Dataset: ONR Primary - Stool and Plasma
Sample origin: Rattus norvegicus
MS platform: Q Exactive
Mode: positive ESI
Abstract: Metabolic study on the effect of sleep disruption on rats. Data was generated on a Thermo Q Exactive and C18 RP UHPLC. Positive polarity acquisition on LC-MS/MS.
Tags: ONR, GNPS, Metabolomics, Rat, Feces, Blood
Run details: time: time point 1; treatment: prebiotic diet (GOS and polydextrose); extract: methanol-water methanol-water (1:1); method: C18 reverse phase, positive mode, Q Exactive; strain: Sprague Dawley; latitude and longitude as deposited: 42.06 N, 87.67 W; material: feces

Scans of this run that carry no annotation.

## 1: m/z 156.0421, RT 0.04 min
72.9377 624
73.9382 46
74.0970 170
74.9380 22
90.9481 299
108.9585 81
113.9639 920
114.9658 87
115.9640 91
130.0629 156
131.9742 630
132.9755 59
133.9747 39
156.0420 999

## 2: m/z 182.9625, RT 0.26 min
70.0658 34
105.0036 41
116.9883 53
123.0919 31
134.9989 811
135.9996 99
144.9831 54
153.0094 643
154.0100 79
158.0151 30
162.9937 999
163.9945 122
172.9777 115
176.0256 25

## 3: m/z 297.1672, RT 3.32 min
55.0552 61
70.0658 56
84.0813 130
90.9948 46
101.0603 47
122.0599 76
166.0497 52
178.1226 115
196.1328 57
231.9190 47
279.1559 168
297.1657 999

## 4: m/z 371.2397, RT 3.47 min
55.0550 16
70.0656 33
84.0811 63
86.0968 42
116.0708 30
157.1823 18
194.1162 41
211.1226 52
212.1262 25
353.2444 29
371.2399 999

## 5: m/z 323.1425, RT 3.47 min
55.0550 89
59.0499 80
70.0657 137
75.0269 91
81.0707 82
84.0813 197
86.0969 80
120.0810 86
130.0654 82
175.0865 216
223.0902 188
223.1229 135
275.1387 131
323.1425 999

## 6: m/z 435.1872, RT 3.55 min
70.0658 123
84.0449 66
84.0813 135
84.8953 54
86.0968 164
107.0495 61
107.0862 58
116.0709 65
140.0676 64
146.0598 61
155.1257 55
188.0702 170
379.0451 61
435.1886 999

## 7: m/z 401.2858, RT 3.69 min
53.0676 39
67.0544 35
70.0658 118
72.0814 88
84.0814 80
86.0964 102
95.0853 48
116.0707 58
242.9693 43
286.0413 53
312.3811 44
321.3953 45
391.1059 45
401.2868 999

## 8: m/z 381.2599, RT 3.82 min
70.0658 85
72.0817 51
79.9984 41
84.0813 56
86.0969 74
93.0701 49
119.0854 49
123.9850 40
177.0539 71
229.0881 39
301.0936 50
301.1331 50
303.8604 49
381.2618 999

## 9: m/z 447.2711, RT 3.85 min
55.9212 58
70.0657 124
83.0862 62
84.0812 198
86.0969 137
110.0719 110
116.0709 80
145.1006 69
150.0586 193
156.0767 88
195.1897 64
203.9196 62
222.1429 61
447.2722 999

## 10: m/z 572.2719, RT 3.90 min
70.0659 48
74.0971 52
84.0807 83
86.0970 69
162.0759 73
227.0875 59
358.0264 54
359.9177 61
572.2741 999

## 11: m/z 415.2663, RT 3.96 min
62.9371 57
70.0658 131
84.0812 77
88.0395 52
115.1262 64
124.9398 54
125.0963 70
132.0800 64
134.1047 56
333.2029 186
397.3049 66
415.2659 999

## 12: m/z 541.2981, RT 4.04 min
50.9890 51
70.0657 103
86.0969 84
89.0602 82
109.0233 62
117.0140 66
140.0680 155
180.1017 152
253.2530 75
276.2249 80
541.2977 999

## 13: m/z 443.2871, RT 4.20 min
70.0657 64
75.0270 127
84.0813 45
93.9955 44
105.0701 51
137.0601 50
177.0540 91
184.1111 44
238.1730 51
250.1431 47
291.0354 44
335.2348 63
443.2916 999

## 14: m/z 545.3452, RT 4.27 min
70.0658 57
72.0814 68
84.0812 74
86.0969 120
240.0478 81
302.1856 67
545.3483 999

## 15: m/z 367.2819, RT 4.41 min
84.0812 52
91.8790 53
107.0494 64
119.0852 62
124.0334 50
157.0997 60
249.1628 57
268.1801 71
295.2502 59
331.2067 63
341.0821 55
349.2150 108
355.3047 56
367.2818 999

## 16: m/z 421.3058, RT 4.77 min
81.0703 61
95.0857 158
107.0857 92
119.0855 79
124.0390 94
133.1013 71
147.1162 64
157.1013 56
159.1172 106
161.1321 68
163.1476 67
171.1163 68
173.1326 65
421.3041 999

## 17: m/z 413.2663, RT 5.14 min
95.0857 69
107.0853 70
109.1015 51
135.1172 51
145.1015 45
147.1176 47
159.1169 60
162.0769 45
180.9018 42
349.1434 52
377.1158 41
395.2237 43
411.2416 45
413.2705 999

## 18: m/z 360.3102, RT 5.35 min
73.9836 392
81.0705 492
107.9591 416
121.1015 560
230.9744 456
357.2219 999
358.2251 700

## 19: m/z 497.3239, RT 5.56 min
98.9820 47
162.0294 55
311.2005 80
329.2102 63
413.2648 107
479.3134 155
491.4976 50
497.3214 999

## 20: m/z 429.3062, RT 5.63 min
81.0705 162
83.0863 96
93.0705 90
95.0859 183
107.0860 127
121.1014 120
135.1167 135
147.1174 124
149.1330 83
161.1328 134
163.1475 77
175.1485 96
189.1635 102
429.3080 999

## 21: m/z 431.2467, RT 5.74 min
161.1344 81
389.2052 100
395.2274 178
413.2363 821
431.2472 999

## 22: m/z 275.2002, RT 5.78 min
70.0658 227
81.0704 172
88.0761 340
95.0860 282
106.0865 362
107.0863 190
119.0852 271
121.1015 187
133.1012 244
145.1011 188
161.1328 329
215.1795 271
229.1942 273
275.2006 999

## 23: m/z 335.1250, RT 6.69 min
160.0316 181
262.9164 218
335.1248 999

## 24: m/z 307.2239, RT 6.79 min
61.9315 53
67.0550 66
81.0705 125
87.0661 64
95.0858 84
159.1158 68
160.0007 67
307.2243 999

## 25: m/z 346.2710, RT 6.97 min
345.2374 95
346.2716 999

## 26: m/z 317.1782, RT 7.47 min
56.9657 72
93.0192 34
249.7580 38
317.1778 999

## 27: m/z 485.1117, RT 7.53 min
54.9546 49
65.9427 51
485.1125 999

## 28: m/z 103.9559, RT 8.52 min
58.0660 370
60.0815 33
62.9298 999
103.9558 43

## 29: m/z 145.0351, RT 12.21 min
62.9297 24
84.9602 140
97.0080 91
102.9706 43
120.9811 21
121.9663 144
122.0194 999
145.0351 51

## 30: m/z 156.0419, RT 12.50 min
72.9377 664
73.9383 32
74.0970 100
90.9481 306
108.9585 86
113.9638 999
114.9648 72
115.9641 61
130.0631 64
131.9743 666
132.9585 27
132.9753 67
133.9742 43
156.0420 606
